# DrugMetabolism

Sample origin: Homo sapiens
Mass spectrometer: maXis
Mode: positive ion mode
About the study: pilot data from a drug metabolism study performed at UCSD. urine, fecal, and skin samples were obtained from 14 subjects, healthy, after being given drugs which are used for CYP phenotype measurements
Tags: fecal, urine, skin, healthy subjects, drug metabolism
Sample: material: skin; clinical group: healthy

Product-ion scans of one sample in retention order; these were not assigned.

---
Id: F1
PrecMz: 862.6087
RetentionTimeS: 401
Mz: [244.163,273.188,859.077,858.570,175.130,117.087,215.143,621.422,679.463,389.270]
h: [100,80,80,64,53,48,44,39,35,34]

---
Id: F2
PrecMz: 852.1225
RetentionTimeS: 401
Mz: [233.172,175.130,137.105,204.152,117.088,115.068,157.120,262.195,291.214,166.125]
h: [100,82,77,59,53,48,45,44,35,31]

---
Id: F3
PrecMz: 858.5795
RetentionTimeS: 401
Mz: [858.571,331.221,233.173,215.145,447.304,175.132,117.087,679.452,235.158,186.121]
h: [100,32,27,26,24,23,21,20,20,20]

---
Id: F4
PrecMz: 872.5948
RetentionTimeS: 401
Mz: [872.594,563.380,870.113,215.143,621.413,157.120,447.304,870.628,795.533,505.342]
h: [100,15,15,11,10,10,10,9,8,8]

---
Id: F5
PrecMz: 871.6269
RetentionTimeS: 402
Mz: [871.626,244.171,621.450,331.225,563.371,447.303,679.466,504.318,389.245,175.134]
h: [100,55,34,32,32,32,27,26,24,20]

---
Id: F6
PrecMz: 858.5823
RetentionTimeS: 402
Mz: [858.578,186.122,99.075,302.208,117.088,215.144,563.377,273.188,737.499,115.074]
h: [100,82,55,55,50,46,46,43,42,41]

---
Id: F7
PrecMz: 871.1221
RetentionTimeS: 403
Mz: [871.122,175.133,331.229,737.487,244.167,273.196,302.208,619.402,868.671,418.795]
h: [100,81,58,57,53,53,49,45,41,40]

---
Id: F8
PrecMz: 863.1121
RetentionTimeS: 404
Mz: [244.166,117.088,215.144,302.207,175.131,186.122,273.186,447.295,505.336,859.083]
h: [100,89,80,77,71,70,64,62,59,52]

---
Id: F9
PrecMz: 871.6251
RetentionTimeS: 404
Mz: [871.630,621.415,389.251,117.084,157.116,186.122,563.386,447.291,233.172,737.514]
h: [100,49,45,37,33,32,30,28,24,21]

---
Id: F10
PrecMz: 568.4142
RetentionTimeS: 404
Mz: [411.364,117.085,108.085,412.364,175.131,565.574,87.039,176.135,99.077,204.153]
h: [100,44,28,27,25,24,20,20,18,14]

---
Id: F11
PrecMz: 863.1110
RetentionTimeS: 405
Mz: [273.186,244.166,302.208,215.145,186.123,175.131,117.087,447.301,505.336,737.501]
h: [100,95,90,88,75,67,62,59,52,49]

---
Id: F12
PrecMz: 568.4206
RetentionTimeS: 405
Mz: [411.367,108.082,175.131,117.088,137.104,412.360,97.059,176.133,233.168,425.308]
h: [100,76,60,52,39,26,22,22,18,18]

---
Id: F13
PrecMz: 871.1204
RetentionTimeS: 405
Mz: [871.124,563.379,621.411,117.085,233.175,389.246,679.461,273.705,331.225,157.121]
h: [100,26,25,22,22,19,19,18,18,17]

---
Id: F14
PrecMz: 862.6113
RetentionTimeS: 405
Mz: [244.164,215.145,273.186,175.131,186.123,117.087,302.208,621.420,505.333,99.076]
h: [100,92,90,87,82,67,65,54,48,45]

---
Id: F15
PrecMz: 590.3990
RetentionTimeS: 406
Mz: [590.397,227.198,255.159,158.052,261.133,290.152,587.503,387.226,327.338,588.059]
h: [100,21,11,10,10,9,8,8,8,8]

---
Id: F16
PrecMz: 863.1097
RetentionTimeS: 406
Mz: [273.187,186.123,244.164,215.143,302.207,117.086,175.131,233.173,505.339,737.506]
h: [100,82,78,69,66,62,52,51,45,43]

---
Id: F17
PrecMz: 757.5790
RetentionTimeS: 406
Mz: [757.583,754.634,525.348,445.254,233.132,753.620,755.615,361.743,229.218,307.261]
h: [100,11,8,7,6,6,5,5,5,5]

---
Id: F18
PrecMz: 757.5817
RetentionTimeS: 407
Mz: [757.578,467.310,157.120,755.568,215.145,755.606,331.225,754.581,737.503,159.142]
h: [100,17,15,12,11,11,10,9,8,8]

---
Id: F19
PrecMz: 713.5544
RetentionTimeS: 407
Mz: [713.557,213.071,263.218,613.271,711.403,330.746,245.187,710.548,341.156,711.528]
h: [100,8,7,7,6,6,6,6,5,5]

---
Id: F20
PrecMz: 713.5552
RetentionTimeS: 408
Mz: [713.556,711.545,233.175,709.580,166.126,228.206,711.440,247.209,211.088,565.473]
h: [100,7,6,6,6,5,5,5,4,4]

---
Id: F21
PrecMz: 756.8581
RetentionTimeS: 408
Mz: [753.636,305.875,525.350,227.201,175.131,753.477,754.623,87.039,506.346,612.419]
h: [100,76,69,58,53,53,52,51,45,45]

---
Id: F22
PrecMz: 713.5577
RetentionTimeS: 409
Mz: [713.557,711.442,135.138,338.114,711.540,215.055,661.551,367.143,663.570,283.113]
h: [100,3,3,3,3,3,3,3,2,2]

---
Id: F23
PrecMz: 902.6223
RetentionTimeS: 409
Mz: [902.621,175.128,901.108,900.584,185.118,236.181,355.082,773.456,356.181,621.464]
h: [100,25,20,19,17,13,12,12,12,12]

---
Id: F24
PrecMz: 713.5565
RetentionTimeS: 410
Mz: [713.552,711.486,420.258,365.138,117.086,123.114,669.426,711.344,117.964,697.174]
h: [100,6,5,5,5,5,5,4,4,4]

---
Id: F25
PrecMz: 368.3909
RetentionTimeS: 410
Mz: [368.392,366.138,309.135,113.055,336.166,165.159,172.977,221.230,356.946,363.065]
h: [100,52,7,6,6,5,5,5,5,5]

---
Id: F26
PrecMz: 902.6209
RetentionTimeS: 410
Mz: [902.621,900.636,623.061,899.584,251.180,357.066,211.098,244.172,251.137,468.106]
h: [100,10,9,8,8,8,7,7,6,6]

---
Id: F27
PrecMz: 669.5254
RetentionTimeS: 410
Mz: [669.531,667.400,652.621,365.147,667.498,606.002,666.650,263.236,356.047,650.641]
h: [100,10,9,8,8,6,6,6,6,6]

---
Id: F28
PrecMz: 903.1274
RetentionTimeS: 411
Mz: [903.119,901.613,901.159,899.654,900.642,621.421,547.394,893.174,900.284,551.521]
h: [100,54,15,13,11,8,6,6,6,6]

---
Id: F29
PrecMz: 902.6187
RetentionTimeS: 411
Mz: [902.617,900.652,899.655,899.600,331.230,900.138,885.640,900.973,790.078,447.288]
h: [100,9,9,5,4,4,3,3,3,3]

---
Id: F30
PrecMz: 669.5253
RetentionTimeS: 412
Mz: [669.527,365.148,667.363,199.166,630.042,666.536,387.250,423.340,255.154,326.158]
h: [100,7,5,5,5,5,4,4,4,3]

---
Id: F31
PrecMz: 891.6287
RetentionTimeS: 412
Mz: [888.102,887.597,888.591,273.188,331.222,737.499,302.203,447.291,244.165,503.319]
h: [100,69,54,39,38,34,33,27,26,26]

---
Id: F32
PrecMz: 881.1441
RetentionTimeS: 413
Mz: [175.129,117.086,233.173,157.117,217.104,108.080,101.093,262.195,291.206,87.040]
h: [100,90,74,50,49,44,39,32,29,27]

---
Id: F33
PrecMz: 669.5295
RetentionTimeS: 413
Mz: [669.526,233.151,667.413,207.038,297.285,666.610,203.038,253.140,667.500,401.220]
h: [100,10,5,4,4,3,3,3,3,3]

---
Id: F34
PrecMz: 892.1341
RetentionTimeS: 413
Mz: [273.186,888.101,175.132,117.087,215.147,302.206,621.420,888.603,331.225,389.265]
h: [100,69,59,58,58,55,51,48,47,47]

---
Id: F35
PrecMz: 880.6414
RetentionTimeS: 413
Mz: [117.087,175.132,233.173,262.196,108.080,204.156,157.121,115.073,99.075,166.128]
h: [100,75,69,42,42,39,38,31,30,28]

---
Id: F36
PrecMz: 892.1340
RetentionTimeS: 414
Mz: [244.164,186.123,273.188,215.145,117.088,175.131,621.416,679.459,447.300,302.208]
h: [100,71,59,59,57,56,56,54,54,51]

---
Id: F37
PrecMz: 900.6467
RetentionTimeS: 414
Mz: [900.645,206.138,679.469,621.429,117.086,99.076,891.648,233.171,853.586,389.270]
h: [100,45,44,42,35,34,33,32,29,27]

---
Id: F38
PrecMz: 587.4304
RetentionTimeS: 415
Mz: [175.129,117.089,108.082,233.177,166.126,137.103,99.076,558.021,115.074,426.314]
h: [100,90,76,54,42,25,24,23,21,18]

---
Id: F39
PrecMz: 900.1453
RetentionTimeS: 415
Mz: [900.149,853.590,186.122,273.182,898.155,679.467,447.308,390.247,506.367,341.263]
h: [100,39,33,28,26,25,23,21,21,21]

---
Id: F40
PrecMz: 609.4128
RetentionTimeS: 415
Mz: [609.416,365.144,175.132,505.332,331.210,444.771,607.308,141.065,261.131,447.304]
h: [100,16,10,9,9,8,8,8,8,7]

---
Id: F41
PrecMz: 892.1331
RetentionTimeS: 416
Mz: [273.186,302.209,233.173,244.166,186.122,175.130,117.088,331.230,737.495,621.421]
h: [100,75,66,65,64,58,57,52,47,47]

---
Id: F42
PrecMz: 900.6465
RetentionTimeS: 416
Mz: [900.641,389.253,737.509,795.538,621.421,505.327,186.123,853.591,101.093,264.181]
h: [100,52,32,31,28,28,22,22,22,22]

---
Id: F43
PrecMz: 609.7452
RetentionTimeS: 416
Mz: [609.747,249.059,262.134,529.407,175.067,286.855,607.380,290.155,261.117,330.206]
h: [100,12,12,11,10,10,9,9,8,8]

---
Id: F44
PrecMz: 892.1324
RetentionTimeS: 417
Mz: [244.165,273.188,302.209,117.087,215.144,186.122,679.458,331.227,175.128,621.419]
h: [100,93,82,77,76,58,56,51,51,45]

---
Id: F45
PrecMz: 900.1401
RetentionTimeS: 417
Mz: [900.146,447.292,215.144,737.498,680.474,622.416,738.503,621.432,853.573,563.373]
h: [100,54,54,49,32,31,30,30,30,29]

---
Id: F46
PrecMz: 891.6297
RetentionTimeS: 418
Mz: [244.166,273.185,186.123,302.207,215.143,117.087,447.293,737.500,621.417,233.175]
h: [100,94,92,91,81,74,59,59,57,56]

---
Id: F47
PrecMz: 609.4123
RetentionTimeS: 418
Mz: [609.409,99.076,261.139,155.077,193.770,251.813,510.307,213.782,502.314,291.150]
h: [100,16,15,10,10,10,10,9,9,8]

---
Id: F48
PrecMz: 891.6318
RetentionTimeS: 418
Mz: [273.185,215.143,244.167,186.122,302.206,175.129,117.088,447.292,505.340,233.172]
h: [100,84,52,50,50,46,42,40,39,38]

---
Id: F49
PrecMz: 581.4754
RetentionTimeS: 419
Mz: [581.475,281.246,266.989,579.534,263.245,299.251,256.978,123.111,161.129,374.235]
h: [100,13,9,9,9,8,7,7,7,7]

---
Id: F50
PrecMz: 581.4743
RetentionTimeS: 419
Mz: [581.474,281.252,578.657,237.112,262.258,579.665,207.139,151.142,265.024,302.190]
h: [100,10,6,5,5,5,4,4,4,4]

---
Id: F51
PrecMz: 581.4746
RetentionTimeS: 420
Mz: [581.476,411.362,578.660,235.146,558.022,365.145,353.158,269.002,538.304,364.101]
h: [100,14,7,5,5,4,4,4,4,4]

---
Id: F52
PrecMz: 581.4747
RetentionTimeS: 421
Mz: [581.479,411.362,579.685,337.106,579.361,412.380,109.097,558.027,111.115,345.177]
h: [100,13,9,8,7,6,6,5,5,5]

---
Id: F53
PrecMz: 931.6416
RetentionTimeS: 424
Mz: [931.644,929.661,928.661,117.087,928.157,929.188,621.408,737.481,793.541,354.227]
h: [100,16,8,7,5,5,4,4,4,3]

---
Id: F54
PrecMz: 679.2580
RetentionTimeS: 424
Mz: [365.136,337.106,366.140,338.110,367.143]
h: [100,59,18,9,4]

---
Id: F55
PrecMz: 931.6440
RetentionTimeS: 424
Mz: [931.639,929.163,928.153,929.660,235.159,505.353,214.153,215.138,243.165,273.187]
h: [100,18,8,7,5,5,4,3,3,3]

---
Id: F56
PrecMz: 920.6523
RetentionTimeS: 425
Mz: [916.624,917.622,917.115,186.122,175.129,505.338,302.710,117.087,360.247,302.210]
h: [100,88,73,57,54,53,49,47,43,42]

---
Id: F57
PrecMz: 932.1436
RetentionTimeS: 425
Mz: [932.145,930.643,929.166,929.674,930.159,215.164,175.136,928.662,99.078,233.162]
h: [100,16,14,9,6,5,4,4,4,4]

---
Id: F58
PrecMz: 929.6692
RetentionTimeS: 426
Mz: [929.662,233.173,737.498,853.581,234.089,470.110,621.417,680.466,447.314,176.145]
h: [100,63,60,56,53,53,50,47,42,41]

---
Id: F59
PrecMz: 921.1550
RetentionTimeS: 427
Mz: [244.163,273.186,917.621,302.206,117.087,917.118,215.144,175.131,99.074,679.459]
h: [100,79,74,70,69,58,57,54,52,48]

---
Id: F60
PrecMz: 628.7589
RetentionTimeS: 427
Mz: [628.758,290.156,319.677,213.123,626.515,115.070,137.107,232.115,328.194,343.051]
h: [100,13,12,12,10,9,9,8,8,8]

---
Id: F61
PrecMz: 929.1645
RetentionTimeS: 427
Mz: [929.170,737.515,244.165,99.076,927.206,389.257,853.578,738.504,313.198,679.467]
h: [100,52,38,35,34,33,33,32,26,25]

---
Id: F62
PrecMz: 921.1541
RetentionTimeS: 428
Mz: [273.186,244.168,215.146,679.458,302.207,117.088,563.378,186.123,447.293,175.132]
h: [100,87,77,70,67,62,59,57,55,55]

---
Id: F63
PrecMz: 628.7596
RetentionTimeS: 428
Mz: [628.762,213.117,298.161,233.167,467.306,175.093,625.310,212.789,389.250,328.183]
h: [100,26,22,19,17,17,16,15,15,14]

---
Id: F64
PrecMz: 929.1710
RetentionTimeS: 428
Mz: [389.257,621.416,737.492,206.140,680.456,99.075,117.087,360.256,302.201,927.628]
h: [100,91,88,69,67,59,51,51,48,48]

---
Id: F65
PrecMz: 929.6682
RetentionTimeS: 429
Mz: [929.670,273.179,389.250,737.520,117.088,679.466,680.463,505.344,545.363,855.550]
h: [100,38,38,30,29,28,26,24,23,23]

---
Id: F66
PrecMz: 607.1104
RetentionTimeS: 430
Mz: [117.086,175.131,233.177,137.105,157.126,108.082,166.126,115.072,204.154,291.223]
h: [100,82,59,44,33,33,24,22,20,17]

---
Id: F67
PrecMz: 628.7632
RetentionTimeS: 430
Mz: [628.762,267.180,175.087,251.813,319.174,357.205,389.246,166.126,193.769,302.208]
h: [100,14,12,10,9,9,8,8,8,8]

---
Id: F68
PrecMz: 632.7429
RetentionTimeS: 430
Mz: [629.095,629.428,629.761,632.742,621.422,319.184,117.083,629.542,307.117,629.170]
h: [100,75,46,35,20,15,13,13,12,10]

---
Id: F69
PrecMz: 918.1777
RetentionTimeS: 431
Mz: [679.456,244.165,621.420,273.188,186.122,737.495,175.131,563.379,215.145,302.209]
h: [100,99,95,95,77,77,75,72,71,70]

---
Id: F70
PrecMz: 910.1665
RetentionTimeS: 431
Mz: [233.173,291.216,117.088,175.132,349.261,204.156,137.104,99.076,159.134,87.040]
h: [100,81,80,71,51,50,50,38,30,29]

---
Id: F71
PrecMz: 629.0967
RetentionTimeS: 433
Mz: [629.097,232.115,155.075,193.771,99.079,233.174,174.069,386.223,194.100,175.131]
h: [100,14,11,11,10,10,10,9,8,8]

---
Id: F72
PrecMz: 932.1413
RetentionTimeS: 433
Mz: [932.144,929.666,930.158,929.161,737.502,563.379,621.429,679.466,622.422,920.658]
h: [100,8,6,6,4,3,2,2,2,2]

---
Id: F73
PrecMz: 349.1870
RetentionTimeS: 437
Mz: [349.182,347.161,347.136,302.185,291.228,293.084,231.012,115.067,268.154,113.058]
h: [100,8,5,4,4,4,4,4,3,3]

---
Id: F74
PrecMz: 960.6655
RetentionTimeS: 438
Mz: [960.661,215.165,619.411,958.190,679.476,660.472,957.194,865.183,549.185,957.683]
h: [100,12,10,9,9,9,9,8,7,7]

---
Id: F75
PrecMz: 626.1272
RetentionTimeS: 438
Mz: [623.031,624.033,622.032,541.007]
h: [100,20,12,3]

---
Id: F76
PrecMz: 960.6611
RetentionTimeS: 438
Mz: [960.665,958.181,958.676,186.123,737.512,835.573,548.791,738.500,562.386,367.167]
h: [100,16,9,8,8,8,6,6,6,6]

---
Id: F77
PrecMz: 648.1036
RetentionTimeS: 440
Mz: [337.104,648.103,338.102,639.793,175.128,115.072,247.827]
h: [100,26,8,5,4,4,3]

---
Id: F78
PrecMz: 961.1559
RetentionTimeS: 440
Mz: [961.163,959.645,958.683,959.187,958.185,679.467,223.065,505.335,285.014,299.060]
h: [100,16,14,9,8,6,5,5,5,4]

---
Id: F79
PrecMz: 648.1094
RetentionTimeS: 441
Mz: [337.105,648.107,338.108,233.175,203.089,247.829,409.271,646.468,261.135]
h: [100,37,11,5,4,4,4,3,3]

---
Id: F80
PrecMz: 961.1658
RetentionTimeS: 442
Mz: [961.165,959.648,958.669,679.457,958.185,563.377,958.146,959.188,853.587,957.670]
h: [100,8,5,5,4,4,4,4,4,3]

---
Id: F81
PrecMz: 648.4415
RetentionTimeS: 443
Mz: [337.105,648.443,338.111,325.221,641.447]
h: [100,52,9,5,4]

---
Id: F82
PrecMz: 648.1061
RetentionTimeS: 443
Mz: [337.105,648.105,338.110,175.131,357.212,195.149,117.087,305.868,641.099]
h: [100,82,9,6,4,4,3,3,3]

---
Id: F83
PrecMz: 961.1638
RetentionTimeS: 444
Mz: [961.164,958.693,958.182,959.662,959.183,563.378,737.496,506.330,389.296,622.893]
h: [100,7,5,4,4,3,2,2,2,2]

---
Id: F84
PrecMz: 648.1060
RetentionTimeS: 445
Mz: [337.104,648.107,338.108,117.085,344.904,175.137,203.090,448.295,564.377,447.288]
h: [100,91,21,6,5,4,4,4,3,3]

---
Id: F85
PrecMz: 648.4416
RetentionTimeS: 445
Mz: [337.104,648.441,338.105,247.047,467.818,173.094]
h: [100,66,13,4,3,3]

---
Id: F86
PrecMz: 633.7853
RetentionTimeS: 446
Mz: [108.081,99.075,87.040,137.104,81.026,215.147,166.127,117.085,195.802,505.342]
h: [100,56,44,36,33,31,29,26,26,25]

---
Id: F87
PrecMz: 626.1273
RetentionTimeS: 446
Mz: [623.033,624.035,622.028,175.130,117.087,137.104,233.177,87.039,541.002,329.959]
h: [100,25,21,14,10,6,5,5,5,5]

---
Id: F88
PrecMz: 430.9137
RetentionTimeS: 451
Mz: [226.951,158.962,90.969,362.936,176.941,294.943,91.969,294.079,280.857,240.899]
h: [100,28,12,7,5,4,3,3,3,3]

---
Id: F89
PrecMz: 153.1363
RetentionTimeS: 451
Mz: [153.135,112.073,83.924,133.927,150.099,85.072,113.076,125.109,138.093,111.063]
h: [100,3,3,2,2,2,2,2,1,1]

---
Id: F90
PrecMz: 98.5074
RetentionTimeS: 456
Mz: [86.999,96.005,90.943,87.096,77.996,90.990,96.990]
h: [100,78,15,12,7,7,5]

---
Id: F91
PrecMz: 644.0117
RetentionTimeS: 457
Mz: [644.009,570.351,603.722,519.027,628.621,239.002,289.200,569.965,497.238,591.181]
h: [100,5,5,5,5,5,5,4,4,4]
